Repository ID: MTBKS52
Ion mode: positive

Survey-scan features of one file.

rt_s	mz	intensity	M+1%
1023	869.442	1.8e1	-
1023	720.730	1.8e1	-
1023	616.584	4.5e1	-
1023	591.559	4.4e1	-
1023	678.670	4.0e1	-
1023	567.567	3.6e1	-
1023	445.317	3.2e1	-
1023	489.352	3.1e1	-
1023	584.616	2.7e1	-
1023	535.510	2.5e1	-
1023	508.480	2.5e1	-
1023	567.432	2.5e1	-
1023	703.697	2.2e1	-
1023	827.403	2.1e1	-
1023	629.585	2.1e1	-
1023	703.546	2.0e1	-
1023	702.712	1.9e1	-
1023	1128.467	1.9e1	-
1023	500.525	1.3e1	-
1023	422.362	1.2e1	-
1024	413.283	4.7e1	-
1024	688.677	4.6e1	-
1024	686.663	3.9e1	-
1024	583.605	3.3e1	-
1024	565.543	3.3e1	-
1024	399.308	2.8e1	-
1024	523.508	2.7e1	-
1024	677.489	2.4e1	-
1024	493.449	1.9e1	-
1024	1067.576	1.8e1	-
1024	522.503	3.7e1	-
1024	565.553	3.6e1	-
1024	888.538	3.6e1	-
1024	539.543	3.6e1	-
1024	496.496	3.3e1	-
1024	700.665	2.8e1	-
1024	557.469	2.5e1	-
1024	910.497	2.2e1	73
1024	653.680	2.2e1	-
1025	638.652	4.5e1	-
1025	630.592	4.2e1	-
1025	534.503	4.1e1	-
1025	575.529	3.7e1	-
1025	556.589	2.8e1	-
1025	587.526	2.7e1	-
1025	751.540	2.7e1	-
1025	718.714	2.3e1	-
1025	518.481	2.2e1	-
1025	560.527	3.7e1	-
1025	687.670	1.9e1	-
1025	528.420	1.8e1	-
1026	510.494	3.6e1	-
1026	558.500	2.4e1	-
1026	102.088	2.4e1	-
1026	112.088	2.0e1	-
1026	512.434	1.5e1	-
1026	147.938	1.3e1	-
1026	540.546	4.5e1	-
1026	928.556	3.9e1	-
1026	567.580	3.2e1	-
1026	539.537	3.1e1	-
1026	406.337	2.8e1	-
1026	665.670	2.7e1	-
1026	371.278	2.6e1	-
1026	633.625	2.6e1	-
1026	103.958	2.3e1	-
1026	514.536	2.2e1	-
1026	466.436	2.0e1	-
1026	105.961	1.4e1	-
1027	574.537	3.9e1	-
1027	103.962	2.7e1	-
1027	668.624	2.2e1	-
1027	493.456	1.5e1	-
1027	650.669	4.8e1	-
1027	658.627	4.1e1	-
1027	652.674	4.1e1	-
1027	522.516	3.9e1	-
1027	587.539	3.2e1	-
1027	657.620	2.2e1	-
1027	111.021	2.1e1	-
1027	393.301	1.9e1	-
1027	544.500	1.9e1	-
1027	791.557	1.6e1	-
1028	664.678	4.7e1	-
1028	368.397	3.2e1	-
1028	537.519	2.9e1	-
1028	559.499	2.5e1	-
1028	401.291	4.0e1	-
1028	313.242	3.2e1	-
1028	670.614	3.1e1	-
1028	572.514	2.9e1	-
1029	577.546	3.8e1	-
1029	551.533	3.3e1	-
1029	571.486	3.0e1	-
1029	649.461	1.5e1	-
1029	635.634	3.4e1	-
1029	385.294	3.2e1	-
1029	705.521	3.1e1	-
1029	492.453	2.1e1	-
1029	533.368	1.9e1	-
